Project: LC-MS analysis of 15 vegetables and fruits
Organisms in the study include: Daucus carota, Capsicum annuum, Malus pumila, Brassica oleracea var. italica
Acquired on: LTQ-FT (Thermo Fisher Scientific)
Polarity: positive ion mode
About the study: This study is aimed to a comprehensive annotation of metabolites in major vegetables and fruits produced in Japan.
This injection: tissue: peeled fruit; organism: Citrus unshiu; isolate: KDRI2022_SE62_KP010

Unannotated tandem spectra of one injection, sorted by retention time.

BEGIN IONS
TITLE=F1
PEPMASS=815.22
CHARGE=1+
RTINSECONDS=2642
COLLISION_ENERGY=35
245.06 1
270.90 3
272.01 1
301.09 3
332.15 10
344.15 2
347.14 100
373.36 3
389.02 5
415.26 4
433.01 3
443.42 3
450.97 1
652.03 1
653.32 2
683.87 2
755.32 2
760.24 2
761.32 2
763.16 1
779.11 2
796.55 11
797.20 39
END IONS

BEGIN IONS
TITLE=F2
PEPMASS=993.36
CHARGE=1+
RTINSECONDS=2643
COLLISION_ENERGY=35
531.07 10
553.43 7
601.10 11
623.34 22
638.60 90
644.35 23
665.36 13
669.04 58
716.29 19
720.33 17
725.82 20
745.66 30
751.42 15
780.49 47
784.41 17
787.87 65
798.39 42
808.84 27
811.41 10
812.75 30
856.56 97
861.65 8
862.96 24
887.74 45
918.63 6
951.59 100
975.40 39
976.37 24
END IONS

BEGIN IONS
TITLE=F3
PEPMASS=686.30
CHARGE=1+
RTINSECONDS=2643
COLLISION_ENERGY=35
339.26 2
351.29 2
363.27 2
365.30 2
367.27 2
369.29 7
375.27 3
383.22 4
393.05 2
395.25 3
409.21 8
411.22 2
413.15 2
425.12 5
427.31 16
435.23 4
443.16 3
445.23 13
453.20 4
460.47 2
461.36 4
471.10 26
489.17 100
494.28 3
631.59 5
650.23 4
667.13 3
668.24 4
END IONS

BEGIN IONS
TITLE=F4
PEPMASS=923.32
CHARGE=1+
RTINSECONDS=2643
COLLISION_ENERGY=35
312.04 27
347.46 12
408.25 27
481.04 24
524.30 50
618.46 42
628.39 34
658.16 12
705.37 23
740.44 27
759.99 34
761.51 100
777.50 14
778.98 54
792.34 49
799.85 23
808.43 25
809.52 24
824.96 21
861.28 71
878.45 49
887.46 37
900.80 18
904.03 26
904.66 12
905.59 81
911.19 17
923.05 19
END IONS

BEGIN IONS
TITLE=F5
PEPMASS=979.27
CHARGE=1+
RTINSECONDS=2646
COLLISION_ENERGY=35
304.96 13
336.53 15
369.19 10
452.20 7
563.19 22
587.00 30
611.03 15
664.68 9
671.78 5
749.63 7
758.20 32
766.92 22
796.49 15
798.30 11
810.20 7
811.73 20
813.50 29
817.42 22
832.22 25
860.87 35
933.12 56
934.38 58
936.70 100
941.28 7
946.58 22
956.23 35
960.48 29
961.38 94
END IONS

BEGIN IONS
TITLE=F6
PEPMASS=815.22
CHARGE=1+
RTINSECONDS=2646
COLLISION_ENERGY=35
245.04 1
301.21 3
315.08 1
332.13 10
344.18 4
345.97 1
347.14 100
373.19 8
389.11 2
397.30 1
414.58 1
415.29 5
433.17 2
443.31 5
584.51 1
635.28 1
651.90 1
653.38 5
683.65 1
714.36 1
716.42 1
740.42 2
743.81 1
761.18 2
778.71 4
779.31 3
796.49 7
797.14 39
END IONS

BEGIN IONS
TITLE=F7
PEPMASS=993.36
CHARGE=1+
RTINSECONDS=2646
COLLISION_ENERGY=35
514.24 44
667.39 29
678.14 23
690.54 36
751.31 28
753.18 39
795.67 60
801.36 73
827.32 36
860.61 74
896.47 100
913.01 76
933.70 10
956.41 39
969.50 10
END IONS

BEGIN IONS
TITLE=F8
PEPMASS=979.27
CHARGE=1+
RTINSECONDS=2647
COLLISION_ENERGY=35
370.05 7
411.85 17
449.33 11
575.83 8
586.17 25
639.29 26
670.60 18
671.29 20
696.32 17
714.72 7
795.95 32
799.61 15
818.20 50
825.46 12
834.03 16
848.51 25
858.16 17
859.19 10
860.19 18
922.43 25
927.38 41
930.22 21
935.77 94
936.92 29
944.15 21
961.32 36
962.49 100
970.72 13
END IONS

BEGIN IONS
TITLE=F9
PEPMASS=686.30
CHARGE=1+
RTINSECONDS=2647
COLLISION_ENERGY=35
337.19 2
351.19 3
365.29 2
367.16 2
369.26 7
375.19 3
383.11 6
395.35 2
409.32 8
417.15 2
425.23 6
427.20 17
443.14 6
445.14 13
453.31 4
460.17 2
461.23 3
471.13 28
489.26 100
494.33 5
523.05 2
523.95 2
631.31 16
632.30 7
649.19 4
650.33 5
667.07 6
668.18 4
END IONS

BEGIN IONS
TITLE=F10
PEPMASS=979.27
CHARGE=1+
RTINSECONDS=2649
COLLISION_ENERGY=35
277.29 58
431.29 25
518.44 9
523.06 33
528.48 46
566.37 24
597.25 39
633.49 9
657.24 20
663.46 18
670.81 13
691.53 22
752.37 8
757.48 8
768.39 7
771.64 13
813.57 30
816.45 18
824.48 40
828.33 10
832.46 31
845.94 24
855.87 7
869.38 48
900.72 54
927.05 31
960.62 100
961.47 35
END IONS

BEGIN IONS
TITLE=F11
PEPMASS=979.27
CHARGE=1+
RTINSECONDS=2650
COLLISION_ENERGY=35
281.35 21
367.41 30
428.71 27
448.46 27
508.19 23
548.99 23
598.37 20
617.12 20
672.05 43
691.38 67
771.85 22
799.09 80
818.09 33
833.64 21
859.56 21
861.94 26
868.38 56
872.58 29
879.09 21
881.63 28
915.51 58
917.24 43
935.38 32
937.58 57
953.60 27
961.01 100
961.69 42
962.55 37
END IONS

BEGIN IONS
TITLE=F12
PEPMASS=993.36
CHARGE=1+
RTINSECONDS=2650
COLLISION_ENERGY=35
356.47 35
538.36 83
602.25 24
605.61 55
625.33 15
636.05 31
685.44 21
708.99 40
747.01 29
757.30 14
767.48 24
770.33 68
784.99 15
845.91 11
896.14 22
898.91 99
921.33 14
929.82 40
932.24 100
964.46 30
END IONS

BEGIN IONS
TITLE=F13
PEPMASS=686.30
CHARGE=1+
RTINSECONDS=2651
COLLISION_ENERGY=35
243.21 3
351.23 4
365.20 5
369.23 7
375.23 6
383.21 6
395.10 3
409.32 6
425.35 7
427.27 21
443.23 7
445.30 15
458.16 3
460.27 5
471.24 35
489.25 100
493.68 3
494.33 5
523.44 3
553.23 6
554.23 3
631.32 53
632.34 32
649.24 8
650.11 6
651.07 5
667.42 13
668.27 9
END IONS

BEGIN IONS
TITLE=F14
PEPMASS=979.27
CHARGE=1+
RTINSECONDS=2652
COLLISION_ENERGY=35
284.32 34
403.17 43
496.47 47
523.25 17
524.26 27
532.29 19
540.85 100
605.87 30
609.21 27
641.08 17
691.34 18
718.16 20
735.03 34
736.51 39
757.57 55
763.97 31
791.76 37
817.10 21
833.03 63
834.55 18
853.85 21
864.36 34
894.17 100
935.75 17
942.50 52
960.43 20
961.42 79
965.38 82
END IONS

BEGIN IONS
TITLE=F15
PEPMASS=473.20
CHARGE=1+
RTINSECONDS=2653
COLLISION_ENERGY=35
188.95 13
207.18 11
211.07 8
225.17 85
229.17 25
256.35 10
263.14 30
284.08 8
311.04 10
324.30 8
341.06 8
342.00 16
358.09 58
360.27 8
367.17 12
369.30 11
383.41 9
385.36 8
393.16 28
398.11 10
401.11 10
411.19 34
427.37 18
429.35 35
437.05 29
454.21 9
455.13 100
456.13 7
END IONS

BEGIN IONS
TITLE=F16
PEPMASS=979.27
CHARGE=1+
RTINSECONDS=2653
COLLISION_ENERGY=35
340.92 14
362.30 24
489.50 17
506.35 20
538.27 46
564.29 19
671.65 17
689.13 28
713.53 33
714.36 34
716.30 23
744.31 21
754.32 35
770.41 27
784.05 68
801.52 67
816.17 23
818.57 100
855.98 52
908.59 71
936.02 75
939.25 16
944.17 20
948.13 42
952.10 59
958.36 24
962.32 27
979.30 18
END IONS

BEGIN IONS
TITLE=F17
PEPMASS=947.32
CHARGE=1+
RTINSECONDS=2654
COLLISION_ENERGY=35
383.46 16
400.38 22
452.49 28
547.25 22
595.48 14
612.18 30
613.32 100
627.61 24
644.13 15
680.67 20
693.35 21
711.71 14
725.24 12
754.37 20
783.41 23
796.37 13
801.20 22
802.92 14
814.39 16
833.19 44
878.48 31
884.19 14
892.26 20
901.16 19
902.58 16
911.29 33
914.96 46
929.53 49
END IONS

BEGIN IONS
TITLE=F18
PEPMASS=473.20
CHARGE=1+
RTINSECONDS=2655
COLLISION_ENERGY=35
171.19 16
186.99 10
189.07 38
207.12 19
210.96 22
225.13 54
229.19 23
245.04 24
263.19 38
341.16 18
342.26 19
358.11 100
360.34 21
369.04 16
381.28 14
385.38 15
393.19 30
395.76 10
411.31 19
413.01 23
425.18 11
427.34 36
429.17 10
436.99 11
437.64 21
454.51 28
455.36 93
464.33 8
END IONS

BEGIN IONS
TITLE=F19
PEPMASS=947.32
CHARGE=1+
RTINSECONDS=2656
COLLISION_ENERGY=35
401.20 24
522.48 20
570.59 33
596.60 29
608.91 27
612.46 18
613.41 58
639.08 35
647.47 28
670.19 38
688.39 26
731.07 47
753.81 22
755.28 24
765.08 17
785.14 32
786.15 21
801.05 62
801.69 29
814.20 23
826.69 21
836.56 46
885.52 34
888.53 36
898.18 75
902.37 18
928.31 41
929.18 100
END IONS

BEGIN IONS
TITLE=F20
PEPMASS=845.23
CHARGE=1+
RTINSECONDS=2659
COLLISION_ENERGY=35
264.85 2
319.21 6
321.25 1
344.27 1
347.07 4
362.23 3
377.18 100
392.28 1
401.41 2
522.06 1
539.15 4
629.68 2
632.13 1
649.57 1
680.37 2
682.25 7
683.46 4
685.32 2
712.80 2
736.10 2
789.90 4
798.32 4
809.05 1
812.19 6
813.33 2
822.59 2
826.41 19
827.28 13
END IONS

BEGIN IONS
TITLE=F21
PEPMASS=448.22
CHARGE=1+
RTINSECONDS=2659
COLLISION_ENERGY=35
155.99 12
179.00 9
192.90 10
222.38 21
226.06 9
231.35 12
234.64 9
250.99 34
268.91 13
283.51 9
286.04 22
294.23 6
307.18 8
311.11 14
326.87 6
372.87 6
374.30 9
379.36 22
385.37 20
388.39 36
389.43 9
399.14 29
403.16 12
412.31 10
420.40 14
430.29 100
431.55 41
439.68 22
END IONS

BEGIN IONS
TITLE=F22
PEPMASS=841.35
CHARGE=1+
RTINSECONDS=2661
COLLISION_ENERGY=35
401.25 3
464.25 3
490.14 4
520.49 1
522.24 4
592.39 1
603.23 5
611.20 3
626.29 15
629.28 4
643.29 4
647.28 34
652.28 23
661.45 1
670.07 7
679.24 30
683.64 2
684.26 32
735.58 2
749.26 1
773.31 2
779.83 1
785.99 1
791.28 10
805.01 3
809.31 100
823.40 3
END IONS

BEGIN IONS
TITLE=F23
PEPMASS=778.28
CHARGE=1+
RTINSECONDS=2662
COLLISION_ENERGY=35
413.40 3
470.98 2
528.22 4
535.30 4
546.19 14
552.76 2
553.36 3
569.36 2
583.43 2
584.34 1
587.26 14
605.34 4
613.34 8
631.26 21
649.21 100
659.37 1
682.19 1
703.30 1
734.33 2
749.24 1
760.44 3
END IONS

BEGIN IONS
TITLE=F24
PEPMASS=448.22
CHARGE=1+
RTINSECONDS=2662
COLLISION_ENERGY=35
167.13 18
203.07 27
213.07 38
215.18 23
217.08 27
224.26 29
233.08 28
237.10 30
255.15 21
269.06 20
287.62 22
296.10 53
313.42 20
315.25 21
316.18 47
325.20 19
326.28 19
343.20 36
364.00 17
367.39 41
376.14 22
384.05 36
402.29 47
412.26 41
420.99 35
429.11 36
430.10 100
431.11 91
END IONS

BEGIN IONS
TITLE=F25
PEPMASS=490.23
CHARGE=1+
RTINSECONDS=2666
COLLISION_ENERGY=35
192.94 21
298.08 22
311.39 15
320.34 16
324.41 23
327.32 33
330.31 18
333.31 42
359.30 16
368.25 55
390.42 25
400.05 45
406.88 29
410.34 27
412.99 19
428.36 50
439.85 42
444.40 14
445.08 79
446.16 58
450.28 36
454.06 28
455.44 28
462.26 75
467.61 27
472.22 100
473.40 26
475.18 26
END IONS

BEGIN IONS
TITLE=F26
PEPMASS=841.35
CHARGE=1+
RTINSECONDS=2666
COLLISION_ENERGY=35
401.27 2
464.23 3
490.25 2
508.04 2
522.28 4
526.13 1
603.27 4
611.30 2
619.15 1
626.31 17
629.31 6
643.31 4
647.32 33
652.30 24
661.31 2
670.11 7
679.13 33
684.32 31
765.45 2
773.33 2
781.32 1
791.29 8
797.66 1
805.26 3
807.91 1
809.28 100
822.90 2
823.50 2
END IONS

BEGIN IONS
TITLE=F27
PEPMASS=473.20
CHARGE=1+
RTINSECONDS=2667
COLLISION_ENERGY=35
137.76 12
200.25 12
226.11 26
229.05 69
237.29 11
251.04 11
254.19 14
268.04 16
268.88 21
305.27 13
323.99 12
340.90 21
342.01 100
358.23 31
359.21 17
369.34 20
378.80 27
387.24 12
396.14 24
427.40 24
428.27 13
429.29 13
430.19 14
431.28 33
437.82 17
455.22 25
456.19 96
457.01 27
END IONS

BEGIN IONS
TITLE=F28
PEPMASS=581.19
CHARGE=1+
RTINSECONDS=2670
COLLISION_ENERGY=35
194.90 8
273.11 16
274.10 22
275.19 27
315.20 14
316.08 7
317.17 8
341.22 6
384.21 6
385.09 10
401.23 11
402.50 7
403.12 24
417.22 13
419.03 100
420.30 45
421.06 91
435.17 8
436.08 12
437.18 34
444.24 6
461.10 20
463.15 9
499.07 8
529.18 35
545.91 7
547.19 49
565.08 32
END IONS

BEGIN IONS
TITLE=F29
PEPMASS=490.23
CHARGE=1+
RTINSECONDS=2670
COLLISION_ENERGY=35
207.24 18
211.19 38
217.18 50
289.58 14
291.23 12
305.09 11
319.29 12
337.30 24
346.12 45
353.23 30
365.17 25
368.89 25
388.24 12
389.24 12
400.24 47
402.11 15
412.00 38
424.18 23
428.56 12
429.30 23
431.17 15
432.46 15
444.07 12
445.22 14
449.38 15
454.16 29
472.08 81
473.21 100
END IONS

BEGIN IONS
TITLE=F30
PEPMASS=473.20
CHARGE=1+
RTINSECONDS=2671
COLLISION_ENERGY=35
141.07 12
200.01 32
205.09 11
206.17 18
226.86 10
227.77 10
229.36 12
245.33 35
268.30 14
295.05 19
322.65 31
342.07 21
353.93 16
358.25 40
361.48 27
362.42 33
367.47 22
392.57 22
401.77 26
411.60 24
414.33 18
428.50 22
430.49 13
437.67 16
442.58 23
455.24 100
456.32 74
460.13 30
END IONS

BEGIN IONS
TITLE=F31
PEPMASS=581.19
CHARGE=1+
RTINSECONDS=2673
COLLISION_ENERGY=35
196.19 6
273.17 37
274.17 23
275.16 19
315.03 16
316.02 10
317.23 12
341.07 10
383.09 14
384.26 10
385.12 15
400.94 15
402.09 11
403.22 29
417.23 16
418.17 21
419.15 63
420.23 53
421.19 100
426.89 6
435.22 16
436.23 20
437.02 48
461.11 18
463.12 5
529.18 25
547.16 31
564.96 28
END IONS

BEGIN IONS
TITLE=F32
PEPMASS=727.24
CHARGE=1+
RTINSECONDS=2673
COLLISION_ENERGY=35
315.20 11
383.06 18
401.13 25
407.17 14
419.12 80
425.18 15
443.03 75
459.15 25
460.96 55
467.25 23
511.10 80
527.11 32
529.02 100
545.15 52
547.09 57
562.90 37
565.13 54
569.19 10
581.06 24
587.27 21
605.11 25
606.94 16
613.07 10
623.11 16
673.15 28
691.05 59
708.50 34
709.13 50
END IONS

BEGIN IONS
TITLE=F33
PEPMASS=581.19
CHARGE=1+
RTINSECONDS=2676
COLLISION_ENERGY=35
241.15 6
273.05 29
274.17 25
275.17 24
316.05 11
317.03 8
339.25 9
341.23 15
383.27 8
384.15 6
385.16 14
400.81 21
402.00 7
403.06 33
417.45 15
418.40 24
419.12 68
420.26 60
421.21 100
435.04 16
436.02 8
437.11 44
445.03 6
461.26 29
463.01 14
529.06 22
547.04 44
565.04 42
END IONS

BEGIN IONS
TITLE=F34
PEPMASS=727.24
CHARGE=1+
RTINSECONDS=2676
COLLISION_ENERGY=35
339.13 8
383.13 20
401.04 11
407.27 9
419.07 70
425.04 20
443.25 56
459.18 34
461.02 45
467.04 12
511.12 88
527.05 41
529.05 100
545.15 44
547.12 62
563.09 18
564.47 7
565.11 24
571.02 9
581.04 28
587.22 10
589.02 14
605.07 19
606.82 13
622.99 14
673.13 17
691.09 37
708.96 75
END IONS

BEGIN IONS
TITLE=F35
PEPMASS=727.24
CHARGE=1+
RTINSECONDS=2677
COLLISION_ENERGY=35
401.00 23
419.16 60
425.11 11
443.13 51
449.33 7
459.21 21
461.02 51
462.10 8
511.10 80
512.17 9
527.16 18
529.10 100
530.21 13
545.14 24
546.95 97
547.80 12
563.00 29
565.01 44
571.07 11
581.21 9
604.74 15
605.38 16
622.92 31
673.12 23
690.39 8
691.11 42
709.06 89
710.00 8
END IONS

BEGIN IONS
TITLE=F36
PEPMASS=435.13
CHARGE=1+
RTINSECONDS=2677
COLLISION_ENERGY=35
273.05 100
417.06 5
END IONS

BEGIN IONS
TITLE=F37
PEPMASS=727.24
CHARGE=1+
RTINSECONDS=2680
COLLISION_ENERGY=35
339.20 9
383.11 13
401.16 18
407.24 9
419.01 52
425.16 13
443.18 58
459.14 17
461.09 32
509.18 7
511.06 67
527.04 31
529.15 100
545.15 28
546.56 8
547.16 49
562.96 24
565.08 25
580.98 21
587.20 8
589.21 14
604.84 13
606.99 15
623.08 10
673.06 14
691.04 32
708.47 22
709.20 26
END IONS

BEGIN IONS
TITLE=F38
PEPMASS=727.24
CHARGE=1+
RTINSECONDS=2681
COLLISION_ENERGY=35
383.20 20
401.07 11
407.18 6
419.13 56
425.15 10
443.13 46
459.17 23
460.95 54
467.16 8
511.09 71
527.15 28
529.07 87
545.06 25
547.12 65
563.06 24
564.95 39
580.89 17
587.31 7
589.33 7
604.56 5
605.21 16
607.01 10
622.91 13
655.16 6
672.68 6
673.29 12
691.07 40
709.07 100
END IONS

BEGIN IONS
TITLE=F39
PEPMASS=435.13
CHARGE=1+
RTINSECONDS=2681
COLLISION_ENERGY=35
273.07 100
339.18 1
399.04 1
417.02 5
END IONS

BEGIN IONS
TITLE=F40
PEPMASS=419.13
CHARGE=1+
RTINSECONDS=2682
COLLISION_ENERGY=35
194.98 3
218.99 2
263.07 12
273.17 11
281.05 6
285.14 2
297.23 2
315.17 17
339.20 23
365.17 4
383.11 100
401.08 89
END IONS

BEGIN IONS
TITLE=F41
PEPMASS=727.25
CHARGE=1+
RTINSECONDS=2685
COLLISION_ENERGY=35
339.19 6
383.09 15
401.13 18
407.17 11
419.04 52
425.15 13
443.07 45
458.95 22
460.97 51
511.06 73
512.16 7
527.06 28
528.48 10
529.10 89
545.11 28
546.88 59
562.88 25
564.96 50
571.00 7
581.11 16
587.07 19
605.06 17
607.02 14
623.00 12
652.52 11
673.20 12
691.02 47
708.95 100
END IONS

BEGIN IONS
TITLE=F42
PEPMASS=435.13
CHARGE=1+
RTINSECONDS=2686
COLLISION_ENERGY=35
273.09 100
381.21 1
399.05 1
417.17 5
END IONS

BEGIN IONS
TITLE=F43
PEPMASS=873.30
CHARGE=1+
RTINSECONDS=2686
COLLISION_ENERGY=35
350.39 20
375.21 22
405.06 52
409.36 28
416.49 23
484.99 26
493.40 17
511.30 40
546.69 26
548.52 20
560.63 25
567.15 55
571.19 41
581.36 13
583.43 20
586.97 16
594.58 29
612.27 14
646.38 25
689.52 23
691.46 63
710.61 20
739.95 76
784.44 14
797.82 22
829.79 26
854.44 33
855.53 100
END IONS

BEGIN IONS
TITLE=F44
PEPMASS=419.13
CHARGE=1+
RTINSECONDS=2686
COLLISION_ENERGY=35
195.04 3
219.04 2
245.15 1
263.08 13
273.07 10
280.99 5
285.12 2
297.04 3
315.18 17
339.19 19
365.18 4
383.11 100
401.04 99
END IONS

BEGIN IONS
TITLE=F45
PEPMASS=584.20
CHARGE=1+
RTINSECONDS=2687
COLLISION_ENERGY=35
195.96 54
224.32 66
275.37 18
315.08 36
317.15 27
318.38 34
335.02 25
403.44 17
418.62 36
419.87 86
420.80 76
422.04 100
437.29 37
445.31 25
453.22 51
462.49 16
468.63 37
510.74 19
512.30 27
528.12 23
540.20 17
547.90 24
548.50 35
556.34 23
566.10 82
567.61 33
575.19 84
584.38 54
END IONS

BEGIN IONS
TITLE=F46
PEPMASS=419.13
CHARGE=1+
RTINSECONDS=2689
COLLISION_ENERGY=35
194.97 2
219.10 2
245.06 1
263.05 9
273.13 11
281.12 4
285.13 2
297.17 3
315.06 15
339.15 25
365.20 5
383.12 100
401.08 91
END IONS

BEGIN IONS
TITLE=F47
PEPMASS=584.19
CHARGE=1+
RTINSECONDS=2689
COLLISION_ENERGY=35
274.30 39
275.15 10
283.08 12
303.31 10
336.23 20
340.76 12
357.53 14
394.29 15
398.59 10
402.22 28
404.65 13
418.69 17
419.91 81
421.26 71
422.13 100
436.40 41
437.31 43
438.22 34
457.82 16
462.17 34
468.38 11
483.90 14
495.39 21
530.13 48
539.25 12
548.12 38
566.59 13
567.71 59
END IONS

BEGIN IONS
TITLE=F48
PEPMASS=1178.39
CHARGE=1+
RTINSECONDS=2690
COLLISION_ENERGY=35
454.71 45
761.29 24
869.79 44
921.76 87
1013.61 27
1054.47 100
1123.44 51
1140.02 51
1141.27 81
1161.56 56
1178.34 32
END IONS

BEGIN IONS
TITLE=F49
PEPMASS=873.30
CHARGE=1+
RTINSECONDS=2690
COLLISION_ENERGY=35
314.97 8
366.24 9
390.29 9
405.17 41
428.04 8
466.04 11
550.17 11
567.09 100
610.37 8
632.44 9
636.80 16
647.64 19
652.57 12
674.34 14
680.07 19
681.13 15
691.12 27
711.41 11
748.62 26
755.23 25
758.13 13
783.03 8
798.63 12
827.35 13
828.94 24
834.68 8
854.71 37
855.40 49
END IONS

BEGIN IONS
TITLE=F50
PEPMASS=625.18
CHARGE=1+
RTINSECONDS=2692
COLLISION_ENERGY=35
317.13 100
340.92 4
359.10 6
376.29 5
377.16 4
377.82 3
378.45 3
384.42 3
437.29 1
438.22 3
443.38 4
461.59 2
463.23 9
479.20 19
502.33 2
509.43 2
527.84 4
541.03 2
549.25 2
580.57 2
588.75 1
589.45 2
605.12 10
607.15 2
611.22 6
END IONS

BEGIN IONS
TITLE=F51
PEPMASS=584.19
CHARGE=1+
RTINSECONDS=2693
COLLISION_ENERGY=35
275.14 44
276.23 29
302.15 28
340.24 11
351.24 11
386.16 21
394.18 10
401.04 25
402.28 47
403.35 18
404.27 29
418.08 15
419.29 34
420.10 51
421.43 79
422.26 100
436.10 30
437.19 11
438.12 16
455.23 7
458.45 20
470.33 10
471.33 8
530.34 15
548.08 53
565.58 16
566.26 24
567.47 16
END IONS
